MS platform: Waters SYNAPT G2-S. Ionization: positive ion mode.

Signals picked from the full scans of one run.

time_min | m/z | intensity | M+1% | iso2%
0.46 | 129.015 | 7.6e4 | 14 | 15
0.46 | 110.009 | 5.4e4 | - | -
0.46 | 185.962 | 1.3e4 | - | -
0.46 | 225.987 | 1.1e4 | - | -
0.55 | 143.082 | 1.3e5 | - | -
0.55 | 381.079 | 4.8e4 | 13 | 9
0.55 | 365.105 | 2.3e4 | 14 | -
0.55 | 118.086 | 1.8e4 | - | -
0.55 | 225.123 | 1.4e4 | - | -
0.57 | 114.066 | 2.4e4 | - | -
0.57 | 198.087 | 1.2e4 | - | -
0.57 | 543.131 | 1.0e4 | 22 | -
0.59 | 229.119 | 4.1e4 | 10 | -
0.59 | 140.070 | 3.5e4 | - | -
0.59 | 127.050 | 2.6e4 | - | -
0.59 | 170.092 | 1.0e4 | - | -
0.61 | 215.016 | 8.2e4 | 5 | 1
0.61 | 286.139 | 2.5e4 | - | -
0.61 | 212.103 | 2.3e4 | 12 | -
0.61 | 130.050 | 2.2e4 | - | -
0.61 | 211.069 | 2.0e4 | - | -
0.61 | 173.092 | 1.2e4 | - | -
0.61 | 189.087 | 1.1e4 | - | -
0.63 | 333.140 | 2.6e4 | - | -
0.63 | 114.055 | 1.8e4 | - | -
0.63 | 174.087 | 1.4e4 | - | -
0.63 | 123.055 | 1.2e4 | - | -
0.63 | 116.071 | 1.2e4 | 6 | -
0.64 | 146.093 | 1.6e5 | - | -
0.64 | 259.129 | 6.8e4 | - | -
0.64 | 469.105 | 4.0e4 | - | -
0.64 | 213.123 | 2.3e4 | 12 | -
0.64 | 231.097 | 2.3e4 | - | -
0.64 | 302.087 | 1.8e4 | 14 | -
0.64 | 165.102 | 1.7e4 | - | -
0.64 | 167.093 | 1.6e4 | - | -
0.64 | 136.062 | 1.4e4 | - | -
0.64 | 126.055 | 1.3e4 | - | -
0.64 | 196.061 | 1.2e4 | - | -
0.64 | 121.040 | 1.1e4 | - | -
0.66 | 361.171 | 1.6e4 | 15 | -
0.68 | 204.123 | 1.1e5 | 9 | 1
0.68 | 186.087 | 2.5e4 | - | -
0.69 | 217.129 | 2.2e5 | - | -
0.69 | 229.155 | 8.7e4 | - | -
0.69 | 130.086 | 3.7e4 | 6 | -
0.69 | 267.059 | 3.1e4 | - | -
0.69 | 209.056 | 1.7e4 | - | -
0.69 | 191.046 | 1.2e4 | - | -
0.69 | 200.103 | 1.1e4 | - | -
0.69 | 321.115 | 1.1e4 | - | -
0.69 | 269.124 | 1.1e4 | 8 | -
0.69 | 258.108 | 1.0e4 | - | -
0.71 | 158.118 | 2.2e6 | 7 | -
0.71 | 139.050 | 1.7e5 | 6 | -
0.71 | 314.123 | 7.0e4 | 13 | -
0.71 | 150.077 | 5.2e4 | - | -
0.71 | 195.113 | 3.0e4 | 11 | -
0.71 | 188.103 | 2.0e4 | - | -
0.71 | 294.145 | 2.0e4 | - | -
0.71 | 356.134 | 1.6e4 | 18 | -
0.71 | 138.091 | 1.5e4 | - | -
0.71 | 121.065 | 1.4e4 | - | -
0.71 | 169.036 | 1.4e4 | - | -
0.71 | 156.066 | 1.2e4 | - | -
0.71 | 245.150 | 1.2e4 | - | -
0.73 | 166.072 | 1.7e5 | - | -
0.73 | 123.055 | 6.3e4 | - | -
0.73 | 301.150 | 5.5e4 | - | -
0.73 | 150.057 | 3.1e4 | - | -
0.73 | 283.140 | 2.2e4 | - | -
0.73 | 190.118 | 1.6e4 | - | -
0.73 | 262.128 | 1.6e4 | 12 | -
0.73 | 328.139 | 1.4e4 | - | -
0.75 | 228.098 | 4.6e4 | 11 | -
0.75 | 342.154 | 3.4e4 | 36 | 6
0.75 | 113.023 | 1.4e4 | - | -
0.75 | 130.050 | 1.2e4 | - | -
0.76 | 169.061 | 4.2e4 | - | -
0.76 | 345.092 | 2.5e4 | 12 | -
0.76 | 182.081 | 2.4e4 | 10 | -
0.76 | 215.016 | 2.3e4 | - | -
0.76 | 340.063 | 1.2e4 | - | -
0.78 | 160.108 | 2.1e4 | 9 | -
0.78 | 294.100 | 1.4e4 | 15 | -
0.78 | 342.118 | 1.1e4 | - | -
0.78 | 159.076 | 1.1e4 | - | -
0.80 | 255.134 | 1.5e5 | 11 | -
0.80 | 202.119 | 1.2e5 | 8 | -
0.80 | 126.091 | 3.1e4 | - | -
0.80 | 264.054 | 1.2e4 | - | -
0.80 | 126.055 | 1.1e4 | - | -
0.80 | 210.112 | 9.9e3 | - | -
0.81 | 332.134 | 9.8e4 | - | -
0.81 | 158.092 | 4.0e4 | - | -
0.81 | 142.050 | 3.3e4 | - | -
0.81 | 526.126 | 1.8e4 | - | -
0.84 | 301.150 | 2.7e4 | 16 | -
0.84 | 166.072 | 1.2e4 | - | -
0.84 | 241.155 | 1.2e4 | - | -
0.84 | 184.108 | 1.0e4 | - | -
0.86 | 314.123 | 1.1e4 | 30 | -
0.88 | 136.076 | 2.2e4 | - | -
0.88 | 238.094 | 2.2e4 | - | -
0.88 | 344.134 | 2.1e4 | 16 | -
0.88 | 182.081 | 1.9e4 | - | -
0.88 | 165.055 | 1.6e4 | 12 | -
0.88 | 168.102 | 1.5e4 | - | -
0.88 | 123.044 | 1.0e4 | - | -
0.89 | 215.103 | 1.1e4 | - | -
0.89 | 200.103 | 1.1e4 | - | -
0.91 | 271.140 | 1.2e6 | 11 | 1
0.91 | 353.134 | 4.3e4 | 17 | -
0.91 | 252.073 | 3.5e4 | - | -
0.91 | 204.134 | 3.4e4 | 7 | -
0.91 | 229.129 | 2.8e4 | - | -
0.91 | 170.081 | 2.1e4 | 10 | -
0.91 | 235.119 | 2.0e4 | - | -
0.91 | 166.098 | 1.9e4 | - | -
0.91 | 253.129 | 1.9e4 | - | -
0.93 | 181.061 | 3.9e4 | - | -
0.93 | 297.058 | 1.1e4 | - | -
0.93 | 135.055 | 1.1e4 | - | -
0.95 | 128.071 | 1.5e4 | - | -
0.95 | 304.103 | 1.4e4 | 17 | -
0.96 | 248.149 | 1.1e5 | 10 | -
0.96 | 314.092 | 1.3e4 | - | -
1.00 | 174.124 | 3.3e5 | 7 | -
1.00 | 365.174 | 2.2e4 | - | -
1.00 | 285.102 | 1.2e4 | - | -
1.01 | 267.134 | 3.2e6 | 13 | 1
1.03 | 268.104 | 1.3e5 | 11 | -
1.03 | 136.062 | 9.2e4 | - | -
1.03 | 326.087 | 5.4e4 | 14 | -
1.07 | 245.161 | 1.9e4 | - | -
1.07 | 324.104 | 1.1e4 | - | -
1.08 | 136.039 | 1.8e5 | 12 | -
1.08 | 154.050 | 5.6e4 | - | -
1.08 | 330.060 | 5.1e4 | - | -
1.08 | 276.144 | 2.1e4 | - | -
1.08 | 297.144 | 1.7e4 | 17 | -
1.08 | 152.057 | 1.5e4 | - | -
1.11 | 153.066 | 4.1e5 | 6 | 1
1.11 | 185.092 | 2.0e4 | - | -
1.13 | 343.064 | 3.3e4 | 14 | 2
1.13 | 359.037 | 2.1e4 | 11 | 9
1.13 | 145.050 | 1.3e4 | - | -
1.16 | 112.076 | 3.0e4 | 5 | -
1.16 | 239.101 | 2.3e4 | 9 | -
1.16 | 271.140 | 2.2e4 | 13 | -
1.16 | 217.118 | 1.8e4 | 10 | -
1.16 | 157.097 | 1.2e4 | - | -
1.16 | 199.108 | 1.2e4 | - | -
1.18 | 166.050 | 2.9e4 | - | -
1.18 | 184.061 | 1.8e4 | - | -
1.20 | 142.086 | 1.8e4 | - | -
1.20 | 160.097 | 1.1e4 | - | -
1.21 | 152.034 | 2.5e4 | 8 | -
1.21 | 132.012 | 1.4e4 | - | -
1.21 | 192.033 | 1.1e4 | - | -
1.23 | 257.113 | 1.8e4 | 14 | -
1.23 | 215.103 | 1.3e4 | - | -
1.23 | 144.066 | 1.3e4 | 8 | -
1.23 | 503.079 | 1.1e4 | 22 | -
1.23 | 128.071 | 1.1e4 | 6 | 33
1.23 | 487.105 | 1.1e4 | - | -
1.25 | 155.082 | 2.5e4 | - | -
1.25 | 218.139 | 1.7e4 | - | -
1.25 | 315.064 | 1.1e4 | 12 | -
1.27 | 275.110 | 3.7e4 | 10 | -
1.27 | 139.050 | 3.0e4 | - | -
1.27 | 203.082 | 1.9e4 | 16 | -
1.27 | 140.082 | 1.5e4 | - | -
1.27 | 256.082 | 1.3e4 | - | -
1.27 | 221.092 | 1.2e4 | 13 | -
1.28 | 177.103 | 2.2e5 | - | -
1.28 | 229.155 | 8.5e4 | 10 | -
1.28 | 303.112 | 2.1e4 | - | -
1.32 | 338.087 | 9.1e4 | 14 | -
1.32 | 153.041 | 3.8e4 | - | -
1.32 | 290.135 | 1.8e4 | 13 | -
1.32 | 162.055 | 1.6e4 | - | -
1.33 | 215.049 | 2.6e4 | - | -
1.35 | 166.072 | 1.0e5 | - | -
1.35 | 262.165 | 7.9e4 | - | -
1.35 | 254.150 | 4.3e4 | - | -
1.35 | 313.139 | 1.7e4 | - | -
1.35 | 239.100 | 1.4e4 | 14 | -
1.35 | 295.129 | 1.3e4 | - | -
1.38 | 283.139 | 3.5e4 | 13 | -
1.38 | 150.091 | 2.3e4 | - | -
1.38 | 152.057 | 2.0e4 | - | -
1.38 | 112.076 | 1.9e4 | - | -
1.38 | 289.049 | 1.2e4 | - | -
1.40 | 285.156 | 2.5e5 | 11 | -
1.40 | 350.123 | 7.0e4 | - | -
1.40 | 281.150 | 2.7e4 | - | -
1.40 | 282.146 | 1.2e4 | - | -
1.40 | 136.062 | 1.2e4 | - | -
1.41 | 254.102 | 9.6e4 | 12 | -
